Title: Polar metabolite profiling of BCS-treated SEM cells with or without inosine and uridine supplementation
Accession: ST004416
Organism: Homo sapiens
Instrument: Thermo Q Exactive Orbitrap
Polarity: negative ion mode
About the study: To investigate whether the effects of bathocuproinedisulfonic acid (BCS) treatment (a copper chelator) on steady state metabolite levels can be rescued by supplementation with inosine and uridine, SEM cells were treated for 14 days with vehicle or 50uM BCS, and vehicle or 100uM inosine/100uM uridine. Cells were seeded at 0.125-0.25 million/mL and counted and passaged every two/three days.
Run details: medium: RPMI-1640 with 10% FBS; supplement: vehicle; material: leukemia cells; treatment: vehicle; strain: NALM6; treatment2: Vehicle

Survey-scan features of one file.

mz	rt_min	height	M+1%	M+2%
306.967	3.84	4.0e6	-	-
305.970	3.86	5.9e6	-	-
171.016	3.86	5.7e6	-	-
395.178	3.86	4.9e6	-	-
262.983	3.86	4.3e6	-	-
228.997	3.86	3.3e6	-	-
232.974	3.88	2.8e7	8	-
87.885	3.88	2.4e7	-	-
203.995	3.88	8.6e6	-	-
257.868	3.88	6.7e6	-	-
106.997	3.88	5.1e6	-	-
232.993	3.88	4.2e6	-	-
177.980	3.88	4.0e6	-	-
122.993	3.90	5.2e7	-	-
244.974	3.90	1.1e7	-	-
257.959	3.90	4.9e6	-	-
352.981	3.90	3.3e6	-	-
352.971	3.92	1.6e7	-	-
151.982	3.92	8.5e6	-	-
246.985	3.92	1.8e6	-	-
172.024	3.94	1.1e7	-	-
162.003	3.94	5.9e6	-	-
214.988	3.94	5.4e6	-	-
257.981	3.96	3.2e9	-	-
138.987	3.96	4.4e8	7	5
259.984	3.96	3.1e8	-	-
229.987	3.96	2.9e8	12	9
122.992	3.96	5.9e7	-	-
110.992	3.96	5.7e7	-	-
351.979	3.96	2.4e7	-	-
199.983	3.96	8.7e6	-	-
185.970	3.96	6.0e6	-	-
228.979	3.96	5.8e6	-	-
188.985	3.96	2.9e6	-	-
151.995	3.96	2.2e6	-	-
273.969	3.96	2.1e6	-	-
261.980	3.98	2.8e7	-	-
243.985	3.98	3.2e6	-	-
189.980	3.98	2.3e6	-	-
199.011	3.99	1.8e7	-	-
154.995	3.99	2.1e6	-	-
141.986	3.99	2.0e6	-	-
227.005	4.01	2.0e7	-	-
153.994	4.01	1.5e7	19	-
230.982	4.01	1.0e7	-	-
308.990	4.01	8.2e6	-	-
257.875	4.01	6.0e6	-	-
232.986	4.01	4.5e6	-	-
138.982	4.01	2.8e6	-	-
151.982	4.03	9.4e6	-	-
398.967	4.05	5.7e6	-	-
226.009	4.05	5.2e6	-	-
167.989	4.05	2.6e6	-	-
205.987	4.07	2.1e7	-	-
258.000	4.07	8.9e6	-	-
229.975	4.07	2.3e6	-	-
235.978	4.11	2.9e6	-	-
258.011	4.11	2.6e6	-	-
395.022	4.13	2.5e6	-	-
243.990	4.13	1.9e6	-	-
148.995	4.13	1.8e6	-	-
245.982	4.15	1.2e7	-	-
258.004	4.17	5.5e6	-	-
94.996	4.17	5.3e6	-	-
261.974	4.17	5.2e6	-	-
174.003	4.17	3.8e6	-	-
189.993	4.17	3.5e6	-	-
262.983	4.17	2.9e6	-	-
350.975	4.19	1.5e8	-	-
196.980	4.19	3.4e7	-	-
174.985	4.19	2.7e7	-	-
242.982	4.19	1.8e7	-	-
198.991	4.19	1.3e7	-	-
277.975	4.19	7.5e6	-	-
395.015	4.19	3.9e6	-	-
153.989	4.19	2.8e6	-	-
257.967	4.21	2.3e7	-	-
216.979	4.21	9.1e6	-	-
200.014	4.21	2.6e6	-	-
170.992	4.21	2.2e6	-	-
258.985	4.22	4.3e8	-	-
259.977	4.22	2.9e8	13	-
275.979	4.22	6.5e7	-	-
303.974	4.22	5.1e7	-	-
231.990	4.22	3.1e7	-	-
213.992	4.22	2.0e7	-	-
274.980	4.22	9.6e6	-	-
135.988	4.22	8.4e6	-	-
225.997	4.22	4.7e6	-	-
111.996	4.22	4.3e6	-	-
164.990	4.22	4.2e6	-	-
257.955	4.24	4.2e6	-	-
205.975	4.24	3.2e6	-	-
394.915	4.24	3.1e6	-	-
243.985	4.24	3.1e6	-	-
394.992	4.26	2.0e7	-	-
261.996	4.26	6.7e6	-	-
395.007	4.26	4.8e6	-	-
139.024	4.26	2.6e6	-	-
277.989	4.26	2.0e6	-	-
138.969	4.26	1.9e6	-	-
87.885	4.28	2.9e7	-	-
87.884	4.28	1.0e7	-	-
197.481	4.28	3.8e6	-	-
214.996	4.28	2.7e6	-	-
200.018	4.30	2.7e7	-	-
257.963	4.30	9.0e6	-	-
306.967	4.30	5.7e6	-	-
226.010	4.30	4.2e6	-	-
234.970	4.30	3.9e6	-	-
202.988	4.30	3.1e6	-	-
153.994	4.32	1.3e7	-	-
261.990	4.32	2.7e6	-	-
138.021	4.34	2.7e7	-	-
200.984	4.34	2.6e6	-	-
126.970	4.34	2.0e6	-	-
88.218	4.34	1.9e6	-	-
306.985	4.36	5.7e8	-	-
308.981	4.36	5.4e7	-	-
87.997	4.36	9.3e6	-	-
275.972	4.36	6.5e6	-	-
175.983	4.36	3.7e6	-	-
212.018	4.36	2.8e6	-	-
106.997	4.38	5.4e6	-	-
257.953	4.38	3.9e6	-	-
152.985	4.38	3.5e6	-	-
258.011	4.38	2.9e6	-	-
164.019	4.38	2.2e6	-	-
791.944	4.40	2.6e8	-	-
793.941	4.40	5.6e7	32	11
394.944	4.40	1.9e7	-	-
155.001	4.42	2.0e7	-	-
301.011	4.42	6.2e6	-	-
277.996	4.42	4.3e6	-	-
152.986	4.42	3.7e6	-	-
229.016	4.42	2.5e6	-	-
122.993	4.44	5.9e7	-	-
276.988	4.44	2.6e7	-	-
155.994	4.44	1.5e7	-	-
112.988	4.44	3.9e6	-	-
212.985	4.44	3.8e6	-	-
184.023	4.44	2.9e6	-	-
88.108	4.44	2.7e6	-	-
188.985	4.44	2.5e6	-	-
197.987	4.45	1.6e8	-	-
217.987	4.45	1.2e7	-	-
170.996	4.45	1.0e7	-	-
309.984	4.45	8.2e6	-	-
394.760	4.45	6.1e6	-	-
278.983	4.45	3.3e6	-	-
154.998	4.45	3.3e6	-	-
257.955	4.45	2.7e6	-	-
138.944	4.45	2.0e6	-	-
98.743	4.47	6.6e6	-	-
94.996	4.47	5.0e6	-	-
153.990	4.47	3.3e6	-	-
189.980	4.47	2.2e6	-	-
394.965	4.49	3.2e9	17	8
260.992	4.49	3.8e7	-	-
398.956	4.49	5.9e6	-	-
395.995	4.49	3.8e6	-	-
790.941	4.51	7.1e8	-	-
792.939	4.51	1.7e8	-	-
87.885	4.51	3.4e7	-	-
153.994	4.51	1.7e7	-	-
155.994	4.51	1.5e7	-	-
88.107	4.51	4.0e6	-	-
257.934	4.51	1.9e6	-	-
796.939	4.51	1.8e6	-	-
394.930	4.53	8.3e6	-	-
94.996	4.53	5.5e6	-	-
258.008	4.53	3.4e6	-	-
394.987	4.55	1.6e7	-	-
138.990	4.55	6.4e6	-	-
321.985	4.55	4.2e6	-	-
173.008	4.55	2.7e6	-	-
307.000	4.55	2.6e6	-	-
188.985	4.55	2.4e6	-	-
155.977	4.55	1.9e6	-	-
153.998	4.57	2.9e8	-	-
151.982	4.57	9.4e6	-	-
171.989	4.57	7.8e6	-	-
394.755	4.57	6.4e6	-	-
235.978	4.57	2.4e6	-	-
205.983	4.57	2.0e6	-	-
307.989	4.59	7.2e7	-	-
256.974	4.59	6.7e6	-	-
394.923	4.59	4.0e6	-	-
395.000	4.61	8.4e6	-	-
257.959	4.61	4.5e6	-	-
138.982	4.61	3.0e6	-	-
228.009	4.61	3.0e6	-	-
141.986	4.61	2.1e6	-	-
124.988	4.63	4.2e6	-	-
152.986	4.63	2.8e6	-	-
110.992	4.65	5.5e7	-	-
226.009	4.65	5.0e6	-	-
262.988	4.65	3.7e6	-	-
168.047	4.65	3.0e6	-	-
258.024	4.65	1.9e6	-	-
